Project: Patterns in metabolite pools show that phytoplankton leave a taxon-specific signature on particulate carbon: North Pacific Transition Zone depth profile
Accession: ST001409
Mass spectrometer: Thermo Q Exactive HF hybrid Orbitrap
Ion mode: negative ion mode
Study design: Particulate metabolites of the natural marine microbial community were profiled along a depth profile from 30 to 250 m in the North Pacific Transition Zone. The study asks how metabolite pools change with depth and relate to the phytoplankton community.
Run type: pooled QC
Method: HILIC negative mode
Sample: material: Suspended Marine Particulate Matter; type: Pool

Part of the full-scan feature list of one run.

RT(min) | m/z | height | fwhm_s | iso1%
18.78 | 98.966 | 2.0e6 | 25 | -
18.78 | 61.001 | 9.7e5 | 18 | -
18.82 | 60.983 | 1.1e6 | 38 | -
18.98 | 61.017 | 1.1e6 | 7 | -
18.99 | 123.901 | 1.1e6 | 175 | -
19.02 | 60.869 | 7.5e5 | 4 | -
19.08 | 60.983 | 1.1e6 | 15 | -
19.14 | 60.869 | 6.2e5 | 9 | -
19.16 | 90.970 | 1.9e6 | 68 | -
19.20 | 106.040 | 3.8e6 | 15 | 6
19.20 | 107.035 | 1.5e6 | 4 | -
19.20 | 145.051 | 5.1e5 | 5 | -
19.23 | 134.981 | 5.2e5 | 195 | -
19.27 | 60.869 | 6.7e5 | 9 | -
19.33 | 98.966 | 1.7e6 | 56 | -
19.34 | 94.980 | 9.0e5 | 133 | -
19.42 | 61.002 | 7.5e5 | 5 | -
19.46 | 60.983 | 1.0e6 | 10 | -
19.48 | 106.040 | 3.9e6 | 26 | -
19.54 | 60.869 | 5.8e5 | 14 | -
19.57 | 60.967 | 1.5e6 | 5 | -
19.58 | 60.983 | 1.1e6 | 15 | -
19.61 | 96.959 | 3.7e6 | 17 | -
19.69 | 60.869 | 7.4e5 | 5 | -
19.75 | 80.964 | 1.3e6 | 265 | -
19.77 | 60.983 | 1.0e6 | 16 | -
19.86 | 75.994 | 1.0e6 | 392 | -
19.87 | 132.984 | 1.8e6 | 121 | -
19.90 | 60.967 | 1.2e6 | 18 | -
19.92 | 61.017 | 1.2e6 | 10 | -
19.96 | 90.970 | 1.8e6 | 46 | -
19.96 | 60.869 | 7.2e5 | 7 | -
20.00 | 106.040 | 3.7e6 | 19 | -
20.00 | 136.051 | 5.0e5 | 25 | -
20.07 | 60.982 | 6.9e5 | 4 | -
20.19 | 106.040 | 3.3e6 | 7 | -
20.19 | 132.984 | 1.7e6 | 66 | -
20.19 | 114.935 | 8.3e5 | 94 | -
20.22 | 98.966 | 1.2e6 | 108 | -
20.24 | 60.869 | 6.2e5 | 5 | -
